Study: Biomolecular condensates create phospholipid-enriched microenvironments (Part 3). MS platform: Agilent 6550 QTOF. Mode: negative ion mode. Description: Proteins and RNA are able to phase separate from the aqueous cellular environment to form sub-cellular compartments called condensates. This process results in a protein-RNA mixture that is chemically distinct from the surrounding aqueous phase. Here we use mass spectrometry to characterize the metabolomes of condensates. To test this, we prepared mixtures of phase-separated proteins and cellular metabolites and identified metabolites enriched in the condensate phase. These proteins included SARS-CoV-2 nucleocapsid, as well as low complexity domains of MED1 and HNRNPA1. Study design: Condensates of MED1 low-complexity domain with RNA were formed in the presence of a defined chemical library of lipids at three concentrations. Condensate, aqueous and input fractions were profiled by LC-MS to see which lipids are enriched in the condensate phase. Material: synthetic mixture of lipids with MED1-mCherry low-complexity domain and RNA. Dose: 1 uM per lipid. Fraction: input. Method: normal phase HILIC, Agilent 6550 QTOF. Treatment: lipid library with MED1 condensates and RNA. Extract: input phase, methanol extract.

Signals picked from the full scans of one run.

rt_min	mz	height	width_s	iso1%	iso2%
8.95	252.915	4.0e5	54	-	-
8.96	223.134	3.0e5	175	-	-
9.00	352.997	4.6e5	12	15	58
9.00	356.993	1.8e5	12	-	-
9.00	131.035	6.5e4	73	-	-
9.00	277.181	5.5e4	127	-	-
9.00	254.912	5.2e4	54	-	-
9.01	229.046	6.9e4	10	-	-
9.01	253.914	4.5e4	53	-	-
9.03	252.015	5.2e4	119	-	-
9.11	194.906	1.6e5	116	-	-
9.13	347.004	1.8e6	12	15	39
9.13	172.998	2.9e5	13	15	-
9.13	350.998	1.1e5	12	-	-
9.13	695.013	7.5e4	9	34	82
9.13	639.092	6.9e4	10	27	46
9.14	173.996	1.3e5	12	16	-
9.14	368.987	1.1e5	14	16	43
9.16	172.958	2.5e5	110	-	-
9.18	186.974	4.5e4	91	-	-
9.18	369.060	4.1e4	25	-	-
9.19	335.048	7.1e5	25	12	3
9.19	343.995	2.6e5	25	17	4
9.19	351.049	4.8e4	20	28	-
9.21	315.042	5.8e5	27	12	3
9.21	340.001	2.5e5	21	25	14
9.21	542.950	1.2e5	15	24	46
9.23	319.115	5.3e5	22	13	2
9.23	116.928	1.2e5	105	-	-
9.23	243.087	1.0e5	8	15	-
9.23	293.891	6.6e4	80	-	-
9.23	336.898	6.4e4	11	26	20
9.24	291.084	4.6e6	29	10	2
9.24	232.925	7.7e5	89	-	-
9.24	309.171	4.5e5	94	18	6
9.24	292.892	3.1e5	80	-	-
9.24	310.902	2.7e5	76	-	-
9.24	233.925	1.2e5	95	-	-
9.24	234.922	1.1e5	94	-	-
9.24	170.082	9.7e4	31	-	-
9.24	130.945	8.3e4	183	-	-
9.24	323.187	8.3e4	101	22	-
9.24	370.868	7.3e4	9	26	23
9.24	311.901	5.6e4	50	-	-
9.24	405.158	5.4e4	47	29	-
9.24	294.890	5.2e4	75	-	-
9.24	483.135	4.5e4	11	32	-
9.24	312.900	4.4e4	74	-	-
9.26	293.176	1.6e5	109	18	-
9.26	246.940	1.4e5	78	-	-
9.26	157.062	9.7e4	11	-	-
9.26	224.137	4.5e4	157	-	-
9.28	330.094	1.2e5	10	15	-
9.28	241.144	1.1e5	183	-	-
9.33	351.998	8.3e4	13	-	-
9.34	327.080	1.3e5	26	-	-
9.34	289.115	8.1e4	13	-	-
9.36	403.067	1.1e6	19	13	-
9.38	365.064	5.6e4	26	-	-
9.39	405.025	4.1e5	25	24	8
9.39	383.076	2.5e5	26	18	-
9.39	653.108	5.1e4	12	-	-
9.43	305.101	2.4e7	29	19	3
9.43	611.205	4.8e5	13	25	6
9.43	633.186	1.7e5	12	26	-
9.43	191.020	1.4e5	10	-	-
9.44	273.073	2.9e5	26	11	-
9.49	589.160	7.3e4	11	-	-
9.56	261.074	8.0e6	13	11	2
9.56	359.040	2.4e5	14	16	10
9.57	339.049	8.6e4	13	-	-
9.57	360.999	6.9e4	14	-	-
9.57	321.038	5.5e4	14	-	-
9.64	619.171	4.4e4	15	-	-
9.66	389.051	1.6e5	12	-	-
9.66	313.065	6.1e4	10	-	-
9.66	605.156	4.6e4	8	-	-
9.67	145.039	1.2e5	11	-	-
9.67	292.892	1.1e5	14	-	-
9.67	310.902	8.3e4	15	-	-
9.69	292.088	9.4e5	10	-	-
9.69	391.010	6.0e4	10	-	-
9.69	343.999	5.6e4	16	-	-
9.72	203.067	6.1e4	22	-	-
9.76	604.178	8.6e4	13	-	-
9.79	388.066	2.8e5	14	-	-
9.81	290.101	2.0e7	12	-	-
9.81	581.206	3.9e5	9	24	-
9.81	603.187	2.0e5	10	-	-
9.81	390.026	1.6e5	12	-	-
9.81	368.076	1.2e5	13	-	-
9.81	246.109	6.6e4	12	-	-
9.81	312.081	6.6e4	16	-	-
9.82	350.065	4.1e4	14	-	-
9.87	215.068	1.6e6	11	9	1
9.87	314.994	6.5e4	11	-	-
9.89	634.126	4.7e4	7	-	-
9.91	635.113	4.6e4	8	-	-
9.91	390.067	4.2e4	8	-	-
9.92	343.021	1.1e5	9	-	-
9.96	344.004	1.3e5	14	17	-
9.97	307.080	3.4e6	10	11	2
9.97	233.078	1.4e5	10	-	-
9.97	157.098	1.1e5	11	-	-
9.97	201.088	8.5e4	10	-	-
9.97	385.056	8.3e4	10	-	-
9.99	405.070	1.9e5	11	14	-
9.99	176.942	1.6e5	11	-	-
9.99	98.965	5.4e4	11	-	-
9.99	447.029	4.8e4	14	-	-
10.02	194.906	9.8e4	20	-	-
10.02	310.902	9.2e4	14	-	-
10.02	169.017	4.3e4	159	-	-
10.04	315.041	1.8e5	20	14	-
10.04	319.114	1.2e5	19	14	-
10.04	327.081	5.9e4	14	-	-
10.05	335.047	1.5e5	19	13	-
10.05	292.892	1.2e5	14	-	-
10.14	313.065	9.8e4	14	-	-
10.14	333.039	5.0e4	29	-	-
10.15	351.050	2.1e5	14	18	-
10.15	369.060	1.8e5	14	17	-
10.17	389.051	3.1e5	12	14	18
10.17	391.009	2.3e5	13	22	-
10.17	145.540	4.7e4	26	-	-
10.24	238.892	1.2e5	23	-	-
10.30	605.148	6.8e5	10	34	20
10.30	313.054	3.5e5	7	25	21
10.30	919.209	7.7e4	8	59	-
10.30	156.023	4.6e4	5	-	-
10.44	115.921	6.1e4	7	-	-
10.44	241.145	4.3e4	6	-	-
10.45	117.020	4.1e4	8	-	-
10.50	935.187	6.1e4	8	-	-
10.53	329.031	6.5e5	11	12	-
10.55	621.122	7.6e5	13	22	6
10.55	659.067	6.4e4	8	-	-
10.57	913.213	9.2e5	14	36	11
10.57	951.159	4.3e5	8	33	12
10.57	1281.195	7.7e4	7	47	-
10.58	164.012	2.9e5	13	13	-
10.62	291.087	2.5e7	434	-	-
10.63	1010.206	6.1e4	4	-	-
10.65	972.260	1.8e5	6	36	-
10.65	680.169	7.9e4	5	-	-
10.73	935.193	5.0e4	6	-	-
10.75	605.156	3.6e5	8	22	-
10.75	313.065	5.5e4	8	-	-
10.78	292.088	8.6e6	47	16	2
10.81	123.044	1.3e5	12	-	-
10.81	145.540	7.8e4	12	-	-
10.83	145.039	6.1e5	12	-	-
10.83	247.094	1.9e5	46	-	-
10.95	329.031	2.8e5	6	-	-
10.96	233.079	5.3e5	6	10	-
10.96	215.068	4.4e5	6	10	-
10.96	855.206	6.3e4	4	-	-
11.00	122.970	2.4e6	22	-	-
11.01	262.910	4.4e4	15	-	-
11.01	322.877	4.0e4	13	-	-
11.03	320.881	7.1e4	15	-	-
11.03	313.065	4.8e4	177	-	-
11.05	123.969	1.1e5	23	-	-
11.05	100.968	7.4e4	29	-	-
11.05	176.949	6.0e4	63	-	-
11.05	174.953	4.3e4	113	-	-
11.06	180.941	2.0e5	25	-	-
11.06	98.972	1.4e5	40	-	-
11.06	124.967	7.5e4	24	-	-
11.10	240.908	7.9e4	22	-	-
11.15	178.945	6.1e4	41	-	-
11.15	238.912	4.9e4	31	-	-
11.16	286.911	5.9e4	24	-	-
11.21	284.915	1.4e5	30	-	-
11.24	282.919	4.3e4	31	-	-
11.29	342.886	4.7e4	30	-	-
11.39	606.158	5.1e4	147	-	-
11.41	144.976	6.3e4	50	-	-
11.48	415.063	5.4e4	57	-	-
11.51	204.942	7.2e4	48	-	-
11.56	289.278	4.3e4	7	-	-
11.58	1034.991	4.0e4	110	-	-
11.59	605.156	2.1e5	140	-	-
11.68	283.264	5.4e4	280	-	-
11.68	142.979	4.8e4	66	-	-
11.68	117.019	4.2e4	159	-	-
11.68	203.946	4.0e4	65	-	-
11.72	216.962	5.9e4	83	-	-
11.76	248.973	2.1e5	397	-	-
11.76	115.921	4.3e4	134	-	-
11.78	202.946	2.7e5	81	-	-
11.79	201.950	5.5e4	92	-	-
12.07	175.073	3.2e5	10	-	-
12.07	157.062	9.9e4	10	-	-
12.29	391.009	1.4e5	293	24	-
12.32	289.280	5.2e4	6	-	-
12.35	255.233	6.3e4	304	-	-
12.40	292.156	2.3e5	32	-	-
12.62	351.050	1.8e5	307	-	-
12.63	369.060	1.6e5	284	-	-
